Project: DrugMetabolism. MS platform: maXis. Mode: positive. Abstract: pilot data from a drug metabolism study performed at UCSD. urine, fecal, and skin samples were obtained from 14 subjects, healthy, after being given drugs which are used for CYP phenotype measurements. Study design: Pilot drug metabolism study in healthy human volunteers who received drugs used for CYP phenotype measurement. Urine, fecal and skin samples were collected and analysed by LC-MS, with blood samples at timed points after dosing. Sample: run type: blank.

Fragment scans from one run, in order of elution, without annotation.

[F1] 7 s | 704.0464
strong (>30%): 644.0125
medium (5-30%): 645.0134

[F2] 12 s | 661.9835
strong (>30%): 659.9819
medium (5-30%): 83.0174 372.3855 443.9550 497.8397 534.7201 535.8367 536.0559 548.4377 549.7844 553.3713 560.4233 622.0079 660.0556

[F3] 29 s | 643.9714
strong (>30%): 322.8712 400.8589 437.9754 442.7688 472.2308 478.8217 481.8340 484.4536 485.8255 492.8777 499.4676 499.7863 537.7901 581.8486

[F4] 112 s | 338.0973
strong (>30%): 252.9640 333.1414

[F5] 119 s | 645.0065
strong (>30%): 505.2017 645.0109
medium (5-30%): 421.9123 468.8944 491.9779 496.8803 538.7433 545.7618 573.0972 583.7336 584.9019 589.0170 635.8405

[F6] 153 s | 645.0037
strong (>30%): 385.8590 540.9651 645.0063
medium (5-30%): 257.0461 286.9961 374.9194 427.8279 461.8274 495.8943 506.8021 513.9276 522.3354 557.8182 643.0291

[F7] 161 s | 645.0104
strong (>30%): 83.0198 336.6753 454.8654 484.8316 490.9133 526.8285 530.8490 544.8863 545.7763 553.8195 584.3213 601.9761 642.3097 645.0142

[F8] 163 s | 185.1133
strong (>30%): 185.1137
medium (5-30%): 84.9562 127.0915 145.1004 151.9825 181.1275
weak (<5%): 111.0399 135.9400 161.9455 162.9956 167.1187 180.9951 181.0241 181.9488

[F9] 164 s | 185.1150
strong (>30%): 185.1130
medium (5-30%): 105.0342 111.0786 115.9604 141.0151 143.9614 145.1041 153.0159 160.9668 163.0054 163.1158 168.9121 181.0453
weak (<5%): 84.9576

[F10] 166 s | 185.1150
strong (>30%): 163.1134 185.1151
medium (5-30%): 103.9370 125.9811 142.9789 144.0028 145.0988 145.9308 146.1011 161.9440 161.9650 170.0084 180.0213 181.0811

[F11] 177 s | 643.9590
strong (>30%): 133.0955 188.9252 333.8345 378.8706 414.4587 461.8507 483.0370 524.8301 528.5635 545.8874 553.9731 563.1672 598.0966 623.0231

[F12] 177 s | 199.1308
strong (>30%): 199.1322
medium (5-30%): 91.0507 100.0605 115.9545 125.0010 128.9504 138.0617 151.0705 158.0034 158.9666 174.9655 176.9686 178.0255 180.9816

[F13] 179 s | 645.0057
strong (>30%): 378.8659 449.4158 482.0531 482.0805 489.9290 528.9011 557.7569 561.0149 575.9475 589.0151 626.1492 644.9965
medium (5-30%): 425.8091 611.2241

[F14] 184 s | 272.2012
strong (>30%): 272.2034
medium (5-30%): 80.9475 83.0178 123.0770 139.0178 212.9658 215.1369 223.9704 241.0805 243.0820 249.0787

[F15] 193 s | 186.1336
strong (>30%): 163.1145
medium (5-30%): 75.0220 77.0058 127.0902 144.9917 145.1017 163.1610 164.0070 164.1162 165.1202 181.0017 181.1232 182.0108 182.1261

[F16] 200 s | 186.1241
strong (>30%): 163.1140 181.1263
medium (5-30%): 75.0225 89.0382 107.0498 121.0612 127.0898 130.0630 145.1036 162.0117 163.9350 164.1178 181.0151

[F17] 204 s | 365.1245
strong (>30%): 197.0729 204.8010 215.0067 234.2532 258.9226 266.9043 304.8800 319.0341 323.0097 342.0683 345.0241

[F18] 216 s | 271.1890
strong (>30%): 271.1877
medium (5-30%): 161.1305 195.1187 215.0822 216.0805 255.8951
weak (<5%): 227.0503 248.9993

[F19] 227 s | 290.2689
strong (>30%): 290.2712
medium (5-30%): 188.0502 208.0105 238.0021 242.2546 243.2481
weak (<5%): 122.0807

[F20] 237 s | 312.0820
strong (>30%): 312.0802
medium (5-30%): 102.9713 161.1177 190.8484 212.8730 224.1634 246.0808 273.8883 295.0983 297.0580
weak (<5%): 149.0577 209.1096 271.9919 310.2817

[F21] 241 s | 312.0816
strong (>30%): 312.0825
medium (5-30%): 135.0375 149.0579 196.0589 210.8644 216.0288 268.9985 269.1045 276.0789 276.8764 279.0873 283.1240 288.0080 297.0581

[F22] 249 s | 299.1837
strong (>30%): 299.1825
medium (5-30%): 114.0612 170.0912 212.9598 219.0274 278.0911
weak (<5%): 239.1966 272.8980 279.2299 280.2526 280.9726 294.0608

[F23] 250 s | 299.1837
strong (>30%): 299.1831
medium (5-30%): 165.0898 182.9083 253.1869 257.0404 257.2477 261.2098 297.2485

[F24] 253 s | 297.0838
strong (>30%): 91.0522 155.0757 175.0037 225.0398 247.9277 248.9892 249.9897 265.0184 267.0146 282.0544 282.2805 283.0339 283.0518 285.0334

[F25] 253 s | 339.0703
strong (>30%): 337.1056
medium (5-30%): 337.0698

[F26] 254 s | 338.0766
strong (>30%): 230.1598 259.0327 265.9564 268.8786 274.9883 276.9016 284.9518 334.0359 338.0724
medium (5-30%): 265.1354 277.1892 315.1176 334.7167

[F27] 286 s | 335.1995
strong (>30%): 138.0529 231.0792 242.0560

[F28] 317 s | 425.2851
strong (>30%): 159.0682 180.9595 196.8577 286.8348 293.1123 333.0706 356.1601 367.2058 368.8534 379.9698 407.1043 410.4665 421.9796 422.0314

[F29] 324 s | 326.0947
strong (>30%): 326.0957
medium (5-30%): 80.9374 96.9907 129.0516 148.0589 214.9978 233.9001 242.8415 278.8468 287.0774 296.0645 297.0329 311.0721 312.0802

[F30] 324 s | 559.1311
strong (>30%): 559.1310
medium (5-30%): 225.0626
weak (<5%): 224.0549 248.0115 268.9973 285.0077 287.9903 298.8900 355.0672 357.0544 372.0934 373.0795 414.2251 510.7115
